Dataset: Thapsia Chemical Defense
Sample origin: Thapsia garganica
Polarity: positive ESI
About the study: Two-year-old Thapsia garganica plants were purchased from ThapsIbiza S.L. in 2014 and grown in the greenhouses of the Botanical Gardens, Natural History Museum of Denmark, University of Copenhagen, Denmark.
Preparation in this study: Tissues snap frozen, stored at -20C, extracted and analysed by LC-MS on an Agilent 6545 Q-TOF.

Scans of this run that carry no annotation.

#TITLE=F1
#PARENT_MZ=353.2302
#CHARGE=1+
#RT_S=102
mass	Relative intensity
195.9629	999
140.0692	896
43.0537	834
162.8755	390
268.8554	357
40.9590	304
272.9417	289
343.3179	236
199.0667	175
331.9928	165
140.0974	87
196.0507	39

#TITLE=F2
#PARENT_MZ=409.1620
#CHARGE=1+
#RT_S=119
mass	Relative intensity
186.2222	999
187.2232	515
41.0375	249
267.0717	237
111.0542	112
137.0596	88
383.7095	79
118.9194	72

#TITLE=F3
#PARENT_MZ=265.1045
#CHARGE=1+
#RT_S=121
mass	Relative intensity
265.1080	999
92.0547	842
250.1038	364
183.8361	281
92.0906	30

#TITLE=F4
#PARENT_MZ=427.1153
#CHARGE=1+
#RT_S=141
mass	Relative intensity
143.7135	999
364.3340	395
50.9590	251
143.7705	82
143.7465	78

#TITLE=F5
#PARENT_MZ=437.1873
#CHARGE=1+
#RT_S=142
mass	Relative intensity
437.1923	999
83.0491	230
277.1057	144
377.1619	123
333.1321	112
233.0813	106
169.0998	71
339.2849	55
173.0950	55
143.0843	46
265.2542	46
55.0528	44
155.0097	35
337.1302	33
190.0928	27
241.0877	25
250.1132	24
125.0572	18

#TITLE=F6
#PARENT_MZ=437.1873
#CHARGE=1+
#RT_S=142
mass	Relative intensity
437.1935	999
83.0485	133
277.1061	101
189.0896	85
147.0813	59
233.1177	56
265.2504	48
231.1042	47
155.0124	45
303.1206	42
205.0846	34
357.2034	33
315.1230	32
199.0733	29
159.0793	29
173.0946	27
188.0822	22
210.9665	21

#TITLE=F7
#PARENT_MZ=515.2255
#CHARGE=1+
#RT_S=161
mass	Relative intensity
111.0410	999
327.1555	629
249.0889	610
179.0809	506
111.0062	173
355.1529	154
83.0112	116
515.2255	115
109.0243	93
111.0709	86
267.1335	56
328.1581	55
267.2563	51
123.1546	36
224.9621	33

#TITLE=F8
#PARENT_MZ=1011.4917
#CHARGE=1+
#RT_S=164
mass	Relative intensity
517.2407	999
1011.4904	209
327.1562	148
355.1501	45
518.2434	40
415.1720	37
249.0891	34

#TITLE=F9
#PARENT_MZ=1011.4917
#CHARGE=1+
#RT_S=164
mass	Relative intensity
327.1565	999
517.2405	961
355.1509	252
111.0410	214
249.0876	203
179.0817	148
415.1729	106
267.0999	90
267.1349	81
518.2424	59
328.1577	49
83.0097	48
239.1033	37

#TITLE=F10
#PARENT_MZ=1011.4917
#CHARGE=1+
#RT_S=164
mass	Relative intensity
111.0407	999
249.0886	779
179.0826	759
327.1559	670
157.1001	371
83.0098	252
267.0997	181
355.1515	135
111.0044	126
267.1350	121
415.1724	89
239.1020	63
328.1580	42

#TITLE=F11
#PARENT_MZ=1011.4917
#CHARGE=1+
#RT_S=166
mass	Relative intensity
327.1567	999
517.2413	870
249.0887	334
355.1520	228
267.0984	209
111.0412	196
179.0825	159
415.1723	108
267.1346	94
518.2469	62
328.1556	35

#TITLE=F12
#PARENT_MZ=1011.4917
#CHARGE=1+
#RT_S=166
mass	Relative intensity
249.0884	999
111.0419	961
179.0830	924
327.1566	581
83.0097	373
267.0979	160
157.1009	117
415.1718	80
355.1515	63
267.1339	57
517.2052	49
517.2448	32

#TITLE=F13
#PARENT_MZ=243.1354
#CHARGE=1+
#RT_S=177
mass	Relative intensity
243.1319	999
57.0699	528
113.0925	207

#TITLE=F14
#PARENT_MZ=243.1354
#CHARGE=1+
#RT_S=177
mass	Relative intensity
83.0862	999
127.0050	807
97.9912	623
81.0677	250
160.8033	134

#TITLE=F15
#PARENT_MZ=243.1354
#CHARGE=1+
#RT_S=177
mass	Relative intensity
67.0538	999
58.9595	928
57.0677	707
136.9302	308
58.9991	49
67.0891	48

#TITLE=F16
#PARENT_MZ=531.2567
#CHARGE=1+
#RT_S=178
mass	Relative intensity
341.1719	999
125.0574	519
249.0886	517
179.0830	236
531.2552	216
267.0988	181
157.1011	117
83.0093	104
281.1509	90
369.1691	65
268.1029	52
431.1643	52
195.0969	41
503.1862	31

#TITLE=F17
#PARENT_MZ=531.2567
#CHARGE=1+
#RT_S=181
mass	Relative intensity
125.0573	999
249.0885	879
157.1009	403
179.0831	322
83.0102	304
341.1725	196
267.0981	134
369.1682	118
111.0049	82
281.1501	56
250.0919	40
239.1039	34
142.0778	32

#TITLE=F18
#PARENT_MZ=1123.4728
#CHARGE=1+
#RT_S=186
mass	Relative intensity
181.0835	999
517.2050	830
417.1514	289
629.2563	214
291.1226	170
469.1796	152
83.0485	146
43.0546	68
171.0806	55
293.1151	41
387.1393	36
569.2375	35
359.1121	35
159.1002	31

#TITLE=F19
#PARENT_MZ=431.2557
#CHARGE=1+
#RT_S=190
mass	Relative intensity
169.0247	999
226.9534	717
410.9892	599
137.1287	257
187.0354	87
227.0088	74
286.8733	72
169.0942	58
169.1171	58
130.1421	50
227.0348	37
169.0806	32

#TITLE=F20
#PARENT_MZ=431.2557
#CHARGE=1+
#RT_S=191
mass	Relative intensity
169.0247	999
113.0012	793
284.8810	397
97.1013	288
158.9617	121
428.9482	95
113.0444	76
164.1759	58
284.9221	42
97.1249	32

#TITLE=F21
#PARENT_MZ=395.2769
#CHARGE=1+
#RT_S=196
mass	Relative intensity
64.9759	999
110.9742	855
119.0857	675
215.0139	454
220.0704	231
382.7560	145
360.3539	140
215.0297	133
164.0591	132
65.0000	79
110.9955	75
65.0138	50
360.3886	45
111.0319	38

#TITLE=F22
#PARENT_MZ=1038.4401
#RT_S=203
mass	Relative intensity
531.2200	999
530.2088	235
529.2046	227
532.2226	186
195.0989	69

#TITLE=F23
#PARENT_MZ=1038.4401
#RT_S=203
mass	Relative intensity
195.0989	999
531.2195	656
83.0484	386
291.1219	332
431.1677	307
193.0821	167
530.2076	115
532.2224	111
529.2022	104
429.1521	88
194.0862	79
196.1024	77
241.1035	76
292.1234	61
430.1537	56
432.1682	45
259.0580	45
173.1155	37

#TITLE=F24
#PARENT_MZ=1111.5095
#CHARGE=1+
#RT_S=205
mass	Relative intensity
531.2190	999
603.2773	409
1111.5073	137

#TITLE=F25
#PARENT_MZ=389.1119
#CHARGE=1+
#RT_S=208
mass	Relative intensity
223.0639	999
149.0444	511
281.0515	404
297.0826	239
207.0324	182
355.0694	113
224.0643	85
266.9998	54
167.0555	53
298.0814	36
73.0462	32

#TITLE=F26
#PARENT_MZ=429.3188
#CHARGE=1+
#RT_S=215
mass	Relative intensity
429.3192	999
233.0436	172
55.0537	164
137.0516	105
159.0784	67
233.0993	17
55.0796	11
298.1440	9
159.1089	7

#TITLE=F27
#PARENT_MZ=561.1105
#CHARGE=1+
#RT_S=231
mass	Relative intensity
561.1079	999
493.2320	982
393.2060	785
209.1297	640
462.2056	612
461.1970	606
124.9349	420
230.9998	389
440.4996	330
258.0869	267
157.0115	252
463.0098	217
493.4898	202
249.0867	174
156.9639	172
463.0450	89
393.3043	33

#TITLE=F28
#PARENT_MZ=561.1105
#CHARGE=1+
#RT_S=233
mass	Relative intensity
156.9648	999
461.2069	916
493.2288	674
113.0595	481
93.0684	460
184.0731	414
198.0092	339
561.1138	290
515.3177	220
236.8125	176
79.0514	123
493.2669	88
150.9434	84
558.3707	69
157.0065	49
157.0266	34
157.1232	32

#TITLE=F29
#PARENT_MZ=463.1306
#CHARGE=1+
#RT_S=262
mass	Relative intensity
223.0634	999
297.0817	821
281.0507	745
371.1010	428
355.0684	351
149.0448	286
429.0874	166
207.0324	128
224.0634	62
298.0816	61
445.1176	35
341.0180	35
266.9999	35
282.0540	34

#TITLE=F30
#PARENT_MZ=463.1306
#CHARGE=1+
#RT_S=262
mass	Relative intensity
281.0505	999
223.0635	678
355.0699	261
149.0446	256
207.0319	246
266.9992	142
282.0518	85
73.0463	79
341.0189	60
297.0822	52
265.0197	39
281.1144	32

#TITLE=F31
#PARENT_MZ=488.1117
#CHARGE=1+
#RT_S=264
mass	Relative intensity
83.0859	999
69.0703	674
217.9317	204
83.1179	95

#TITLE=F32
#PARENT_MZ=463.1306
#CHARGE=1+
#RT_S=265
mass	Relative intensity
223.0635	999
281.0510	766
297.0825	726
371.1008	457
355.0699	398
149.0445	291
429.0878	69
341.0175	65
445.1190	64
167.0542	60
282.0515	40
207.0315	35
372.1010	31
223.1379	30

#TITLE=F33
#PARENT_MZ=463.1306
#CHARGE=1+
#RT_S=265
mass	Relative intensity
281.0512	999
223.0632	686
207.0317	287
355.0697	203
73.0465	167
149.0443	124
266.9987	110
341.0174	78
282.0511	51
297.0822	48
224.0631	36
281.1337	32

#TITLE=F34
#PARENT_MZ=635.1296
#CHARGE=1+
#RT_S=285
mass	Relative intensity
635.1295	999
252.1279	298
389.1355	164
467.2932	126
226.9514	60
121.1023	59
165.1587	33
127.9908	32
631.5057	24
252.1850	23
164.9145	15

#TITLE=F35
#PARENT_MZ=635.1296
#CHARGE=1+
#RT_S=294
mass	Relative intensity
635.1290	999
299.3113	700
135.1136	579
431.1762	342
501.2508	245
576.2317	229
535.3087	132
400.6601	68
516.2200	59
135.1565	30

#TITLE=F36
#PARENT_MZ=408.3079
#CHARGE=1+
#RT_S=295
mass	Relative intensity
186.2203	999
187.2245	603
130.1572	272
57.0688	199
81.0162	170
75.0993	132
45.0318	86
112.9996	68

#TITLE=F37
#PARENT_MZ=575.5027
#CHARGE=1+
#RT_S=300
mass	Relative intensity
575.5035	999
572.3341	41
516.4355	21
313.2668	19
571.9186	19
352.2547	15
516.6082	6

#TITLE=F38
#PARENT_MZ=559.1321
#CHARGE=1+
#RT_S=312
mass	Relative intensity
275.3075	999
200.8659	990
130.9678	433
159.0692	433
541.1147	412
156.9610	325
513.3758	305

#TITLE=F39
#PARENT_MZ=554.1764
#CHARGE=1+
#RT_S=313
mass	Relative intensity
355.0707	999
223.0646	331
371.1017	307
281.0510	219
266.9999	211
73.0468	119
356.0703	62
207.0327	47
297.0818	45
224.0668	32

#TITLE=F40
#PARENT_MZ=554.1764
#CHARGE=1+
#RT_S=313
mass	Relative intensity
73.0468	999
207.0323	739
281.0524	597
266.9998	569
223.0626	272
355.0704	149
147.0648	53
208.0298	31

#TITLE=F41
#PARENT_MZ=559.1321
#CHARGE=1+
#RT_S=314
mass	Relative intensity
559.1318	999
225.0617	124
207.0286	93
556.7733	72
270.9977	53
208.0345	46
358.0618	45
342.0357	43
75.0422	40
150.0662	34
359.0608	29
284.0545	21
225.1028	7
358.1116	7

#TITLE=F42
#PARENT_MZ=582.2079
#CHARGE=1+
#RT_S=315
mass	Relative intensity
46.0648	999
582.2076	511
371.1010	282
373.0975	32

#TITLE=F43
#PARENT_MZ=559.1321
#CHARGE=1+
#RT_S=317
mass	Relative intensity
559.1317	999
269.9958	228
283.0463	216
75.0420	193
209.0359	172
69.0683	121
131.0011	120
303.1386	113
73.0452	81
266.9968	78
149.0431	75
207.0300	72
286.0531	58
146.0815	54
270.9928	52
228.0617	48
284.0460	44
74.0481	41

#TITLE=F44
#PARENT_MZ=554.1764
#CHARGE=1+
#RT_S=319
mass	Relative intensity
355.0712	999
223.0637	588
371.1024	450
281.0515	289
267.0004	202
372.1004	131
207.0315	96
297.0807	58
73.0453	46
356.0702	43
429.0881	34
355.1976	33

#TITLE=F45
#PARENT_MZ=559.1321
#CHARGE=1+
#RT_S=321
mass	Relative intensity
285.0454	999
89.0575	718
513.3690	643
323.2233	563
559.1311	536
355.8783	460
361.1125	271
233.9150	265
535.6580	197
285.0860	90
416.3250	55
233.9426	35

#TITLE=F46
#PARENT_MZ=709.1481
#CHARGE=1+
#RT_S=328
mass	Relative intensity
709.1482	999
597.4846	36
575.4990	17
134.9820	13
579.4994	12
704.6205	7
446.1615	6
186.2193	6
545.1725	6
704.4155	6
705.1591	6
601.4133	6
705.4093	5

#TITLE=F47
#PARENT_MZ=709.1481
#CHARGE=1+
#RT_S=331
mass	Relative intensity
709.1471	999
597.4839	25
646.2415	16
611.4593	16
575.5023	13
374.1052	10
663.0954	10
646.0738	9
663.2357	7
705.1071	7
704.6296	6
629.2504	6
101.0695	5
705.9228	5

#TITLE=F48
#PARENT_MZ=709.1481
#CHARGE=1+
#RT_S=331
mass	Relative intensity
709.1487	999
597.4842	216
134.9818	89
646.2401	29
575.5021	26
611.5035	14
705.6492	13
185.1515	12
81.0699	12
597.5775	9
597.6113	7

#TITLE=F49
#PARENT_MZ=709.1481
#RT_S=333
mass	Relative intensity
709.1481	999
597.4841	134
134.9815	40
605.3989	12
358.0728	12
300.0785	8
109.1002	7
596.4774	7
359.8740	6
598.0596	6
186.2197	5
599.0306	5

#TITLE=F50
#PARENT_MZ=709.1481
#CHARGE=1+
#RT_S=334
mass	Relative intensity
709.1478	999
597.4918	18
134.9833	8
593.4501	6
677.2626	6
705.7491	6

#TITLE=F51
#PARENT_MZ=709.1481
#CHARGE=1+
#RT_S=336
mass	Relative intensity
709.1466	999
597.4835	128
134.9819	42
186.2203	27
358.0671	27
575.5012	22
300.0651	20
665.4010	14
157.1190	13
230.1118	13
140.0692	12
495.2585	12
277.2124	10
593.4543	9
576.5026	7
597.8419	7
180.0757	6

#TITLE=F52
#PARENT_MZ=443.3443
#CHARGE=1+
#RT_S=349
mass	Relative intensity
159.0919	999
160.0760	588
177.1026	515
132.0819	185
425.3534	143
130.0648	132
161.0782	102
84.0427	84
143.0714	60
268.2691	51
267.2635	38
69.0683	34
148.0756	32

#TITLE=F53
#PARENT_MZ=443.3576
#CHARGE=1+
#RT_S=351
mass	Relative intensity
443.3606	999
159.0917	216
177.1010	112
425.3520	68
223.0912	27
160.0757	24
132.0778	18
426.4849	15
441.3622	14
426.3398	14
186.8860	9

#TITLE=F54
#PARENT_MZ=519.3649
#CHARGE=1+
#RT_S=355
mass	Relative intensity
519.3690	999
188.2253	138
207.0981	46
516.2224	34
413.8118	10

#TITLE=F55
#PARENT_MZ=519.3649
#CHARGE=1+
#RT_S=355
mass	Relative intensity
57.0333	999
385.8181	744
370.1185	262
370.1518	33
57.0619	33

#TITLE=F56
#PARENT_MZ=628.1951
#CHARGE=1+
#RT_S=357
mass	Relative intensity
355.0698	999
371.1014	906
223.0629	417
429.0884	284
281.0516	156
341.0173	131
445.1200	123
297.0818	121
266.9994	100
356.0704	50
73.0471	46
149.0443	45
207.0340	41
372.1020	34
355.1630	32

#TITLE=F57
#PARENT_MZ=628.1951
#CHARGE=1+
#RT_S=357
mass	Relative intensity
73.0467	999
266.9994	859
281.0514	476
207.0324	327
223.0640	305
355.0696	299
341.0186	268
147.0652	122
342.0203	39
149.0444	37
282.0538	36
73.0894	34
267.9976	32

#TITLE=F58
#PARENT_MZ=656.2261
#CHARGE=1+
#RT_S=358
mass	Relative intensity
656.2270	999
46.0648	832
371.1018	149
223.0662	36
445.1196	27

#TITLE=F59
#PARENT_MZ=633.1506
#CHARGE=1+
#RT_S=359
mass	Relative intensity
633.1495	999
73.0462	39
149.0445	36
360.0738	26
73.0277	25
105.0690	24
210.0316	22
267.9982	21
207.0308	19
357.0715	17
268.9935	16
281.0511	14
419.2563	14
150.0491	12
345.0085	10
631.4797	9
607.3565	8
53.9701	7

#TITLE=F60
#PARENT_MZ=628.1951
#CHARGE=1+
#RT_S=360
mass	Relative intensity
355.0699	999
371.1021	778
223.0634	388
429.0886	302
281.0518	207
341.0184	188
445.1190	140
297.0832	118
266.9992	67
356.0709	61
147.0650	42
372.1031	35
73.0461	31

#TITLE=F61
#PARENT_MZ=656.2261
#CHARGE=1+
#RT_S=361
mass	Relative intensity
46.0645	999
262.2509	143
339.0363	106
102.0915	102
624.2787	67
281.0490	41
158.0815	31
483.5611	31

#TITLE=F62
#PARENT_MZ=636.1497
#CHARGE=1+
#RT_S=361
mass	Relative intensity
186.2236	999
636.1512	909
134.9811	757
229.1968	662
562.2818	241
254.1188	123
618.3535	53

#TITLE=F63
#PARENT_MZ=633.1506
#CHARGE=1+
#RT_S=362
mass	Relative intensity
633.1506	999
458.8034	21
372.1000	18
359.0611	15
65.9313	13
374.0918	13
358.0703	11
227.8375	7
555.3550	7
613.9467	6

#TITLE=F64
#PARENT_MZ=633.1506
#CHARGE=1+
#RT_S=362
mass	Relative intensity
633.1501	999
180.9624	160
329.9807	134
270.1175	64
130.0478	64
536.4073	53
442.7353	44
462.2071	28
514.6695	23
629.4925	13
536.4620	13
270.1515	12
389.6782	12
330.0370	6
270.1802	6

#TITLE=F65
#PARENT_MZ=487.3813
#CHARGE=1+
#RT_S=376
mass	Relative intensity
459.3952	999
366.3361	582
469.3798	277
158.0598	177
148.0748	94
295.2945	79
193.0934	71
367.3387	67
470.3792	46
176.0686	42
459.3010	39
165.1011	37
312.3234	35
460.7239	32
460.4037	31

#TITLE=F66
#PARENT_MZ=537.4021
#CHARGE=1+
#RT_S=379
mass	Relative intensity
281.0497	999
537.3978	409
207.0312	207
469.2352	154
437.2073	150
282.2753	131
457.8038	72
281.0974	50

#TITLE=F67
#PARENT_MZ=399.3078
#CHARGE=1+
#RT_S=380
mass	Relative intensity
94.5645	999
69.4655	650
85.1920	564

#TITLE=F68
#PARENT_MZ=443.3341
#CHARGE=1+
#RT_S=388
mass	Relative intensity
443.3315	999
262.0684	90

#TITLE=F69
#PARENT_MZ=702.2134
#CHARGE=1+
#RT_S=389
mass	Relative intensity
266.9992	999
341.0184	941
281.0516	849
73.0464	741
355.0708	734
223.0648	503
207.0332	342
147.0649	340
45.0336	71
221.0825	70
326.9686	70
324.9860	64
297.0820	53
429.0889	50
372.1017	44
342.0208	44
267.9980	43
60.0440	43

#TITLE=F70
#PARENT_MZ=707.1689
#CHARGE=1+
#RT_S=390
mass	Relative intensity
707.1713	999
223.0616	35
134.9801	29
595.4659	25
147.0127	18
360.0716	17
358.0658	15
75.0492	12
703.7347	12
242.2829	11
596.1341	10
305.0397	10
270.9901	9
573.4841	8
136.1433	6
345.0688	6
223.0902	6
225.0610	5

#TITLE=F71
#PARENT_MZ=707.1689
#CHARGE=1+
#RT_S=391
mass	Relative intensity
707.1697	999
300.0825	26
577.5211	21
594.5097	17
101.0720	11
595.5316	10
703.2310	7
702.6551	5

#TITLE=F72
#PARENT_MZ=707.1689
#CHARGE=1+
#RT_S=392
mass	Relative intensity
707.1711	999
595.4667	90
599.5185	24
242.2859	20
702.6345	18
475.3668	13
703.8812	12
579.5030	11
577.8735	11
475.3908	11
596.4829	8
704.5306	7
577.5019	7
134.9814	6
595.5784	6
702.6819	5

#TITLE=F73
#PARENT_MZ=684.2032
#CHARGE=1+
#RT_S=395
mass	Relative intensity
341.0188	999
73.0464	908
147.0653	495
221.0838	388
281.0518	247
266.9993	231
207.0321	206
400.9880	181
355.0699	174
429.0917	88
324.9837	87
342.0202	82
475.0007	71
57.0324	56
222.0884	54
223.0628	52
178.9639	43
259.2071	37

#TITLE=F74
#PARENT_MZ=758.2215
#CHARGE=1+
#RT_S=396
mass	Relative intensity
758.2186	999
281.0516	826
503.1090	743
429.0872	549
207.0316	292
341.0174	230
282.0488	219
415.0352	211
355.0705	192
221.0838	191
295.1028	134
430.0891	108
504.1117	83
736.1622	79
753.9622	78
529.3853	47
281.2643	45
503.6891	42
